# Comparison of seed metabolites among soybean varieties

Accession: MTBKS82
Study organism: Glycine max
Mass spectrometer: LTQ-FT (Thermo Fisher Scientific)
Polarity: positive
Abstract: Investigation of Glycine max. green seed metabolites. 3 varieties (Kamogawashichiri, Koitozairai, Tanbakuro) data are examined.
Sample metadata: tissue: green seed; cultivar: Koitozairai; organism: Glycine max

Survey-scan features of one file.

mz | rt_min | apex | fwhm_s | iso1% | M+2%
216.549 | 21.60 | 3.1e3 | 9 | - | -
216.558 | 21.60 | 2.3e3 | 13 | - | -
224.186 | 21.60 | 1.7e3 | 16 | - | -
433.139 | 21.60 | 1.7e3 | 15 | - | -
433.144 | 21.60 | 1.6e3 | 13 | - | -
433.151 | 21.60 | 1.5e3 | 9 | - | -
433.165 | 21.60 | 1.0e3 | 9 | - | -
216.547 | 21.60 | 9.3e2 | 13 | - | -
789.241 | 21.64 | 6.3e3 | 16 | - | -
434.104 | 21.64 | 5.8e3 | 11 | - | -
216.557 | 21.64 | 4.0e3 | 9 | - | -
866.190 | 21.64 | 2.6e3 | 9 | - | -
378.016 | 21.64 | 2.5e3 | 74 | - | -
216.551 | 21.64 | 2.1e3 | 11 | - | -
1494.545 | 21.64 | 1.7e3 | 15 | - | -
216.548 | 21.64 | 1.5e3 | 9 | - | -
1102.615 | 21.64 | 1.4e3 | 30 | - | -
376.054 | 21.64 | 9.7e2 | 43 | - | -
905.403 | 21.67 | 4.2e3 | 11 | - | -
609.267 | 21.67 | 2.0e3 | 67 | - | -
144.369 | 21.67 | 1.7e3 | 9 | - | -
433.159 | 21.67 | 1.3e3 | 13 | - | -
249.206 | 21.71 | 1.5e3 | 36 | - | -
291.097 | 21.79 | 2.0e3 | 10 | - | -
304.634 | 21.79 | 1.5e3 | 91 | - | -
540.946 | 21.79 | 1.2e3 | 14 | - | -
460.211 | 21.83 | 3.5e3 | 24 | - | -
567.135 | 21.83 | 2.4e3 | 12 | - | -
476.206 | 21.83 | 1.1e3 | 13 | - | -
1140.615 | 21.83 | 9.1e2 | 23 | - | -
625.276 | 21.87 | 5.1e3 | 97 | 20 | -
1124.681 | 21.87 | 2.6e3 | 143 | - | -
469.354 | 21.87 | 2.5e3 | 87 | - | -
376.019 | 21.87 | 2.4e3 | 53 | - | -
551.352 | 21.87 | 1.8e3 | 64 | - | -
810.396 | 21.87 | 1.4e3 | 26 | - | -
1101.534 | 21.87 | 1.3e3 | 78 | - | -
1010.445 | 21.91 | 5.0e3 | 10 | - | -
376.028 | 21.91 | 3.6e3 | 428 | - | -
1141.659 | 21.91 | 1.7e3 | 57 | - | -
1101.787 | 21.91 | 1.4e3 | 103 | - | -
198.185 | 21.91 | 1.3e3 | 56 | - | -
540.948 | 21.96 | 2.0e3 | 37 | - | -
810.873 | 21.96 | 2.0e3 | 46 | - | -
490.222 | 21.96 | 1.8e3 | 18 | - | -
810.943 | 21.96 | 1.6e3 | 84 | - | -
773.342 | 21.96 | 1.5e3 | 23 | - | -
773.362 | 21.96 | 1.2e3 | 18 | - | -
448.211 | 22.00 | 4.3e3 | 8 | - | -
405.118 | 22.00 | 3.4e3 | 10 | - | -
236.184 | 22.00 | 2.5e3 | 36 | - | -
495.113 | 22.00 | 2.1e3 | 10 | - | -
611.288 | 22.00 | 1.1e3 | 23 | - | -
503.102 | 22.04 | 2.5e3 | 8 | - | -
609.229 | 22.04 | 1.5e3 | 68 | - | -
1119.640 | 22.04 | 1.4e3 | 66 | - | -
1008.430 | 22.04 | 9.7e2 | 10 | - | -
378.008 | 22.04 | 8.1e2 | 20 | - | -
639.128 | 22.09 | 5.2e3 | 13 | 29 | -
621.146 | 22.09 | 2.1e3 | 16 | - | -
254.066 | 22.09 | 2.1e3 | 13 | - | -
304.641 | 22.13 | 1.3e3 | 82 | - | -
1118.552 | 22.13 | 1.2e3 | 41 | - | -
1132.740 | 22.13 | 1.1e3 | 26 | - | -
395.191 | 22.18 | 7.0e3 | 11 | - | -
412.218 | 22.18 | 2.9e3 | 13 | - | -
1104.709 | 22.18 | 1.4e3 | 41 | - | -
506.138 | 22.22 | 6.3e3 | 11 | - | -
505.117 | 22.22 | 2.6e3 | 11 | - | -
1109.565 | 22.22 | 2.4e3 | 8 | - | -
378.016 | 22.22 | 2.0e3 | 18 | - | -
391.286 | 22.22 | 1.9e3 | 16 | - | -
810.461 | 22.22 | 1.5e3 | 81 | 50 | -
810.349 | 22.22 | 1.3e3 | 69 | - | -
810.828 | 22.22 | 1.2e3 | 55 | - | -
609.307 | 22.26 | 2.6e3 | 86 | - | -
304.638 | 22.26 | 1.2e3 | 62 | - | -
1102.621 | 22.26 | 1.2e3 | 73 | - | -
610.260 | 22.26 | 1.1e3 | 55 | - | -
619.203 | 22.31 | 6.3e3 | 11 | - | -
967.186 | 22.31 | 2.1e3 | 39 | - | -
626.188 | 22.31 | 1.6e3 | 13 | - | -
304.573 | 22.31 | 1.4e3 | 16 | - | -
626.280 | 22.31 | 1.3e3 | 13 | - | -
1120.693 | 22.31 | 1.3e3 | 29 | - | -
626.199 | 22.31 | 1.3e3 | 16 | - | -
610.298 | 22.31 | 9.1e2 | 42 | - | -
1137.616 | 22.35 | 6.2e3 | 8 | - | -
376.019 | 22.35 | 2.2e3 | 18 | - | -
773.945 | 22.35 | 2.1e3 | 21 | - | -
304.567 | 22.35 | 1.3e3 | 13 | - | -
1118.637 | 22.39 | 1.7e3 | 69 | - | -
810.963 | 22.39 | 1.6e3 | 42 | - | -
1139.617 | 22.39 | 1.4e3 | 24 | - | -
811.445 | 22.39 | 9.9e2 | 51 | - | -
609.185 | 22.39 | 8.8e2 | 10 | - | -
1494.546 | 22.44 | 1.7e3 | 18 | - | -
188.017 | 22.44 | 1.1e3 | 55 | - | -
365.196 | 22.48 | 5.9e3 | 10 | - | -
609.268 | 22.48 | 1.8e3 | 38 | - | -
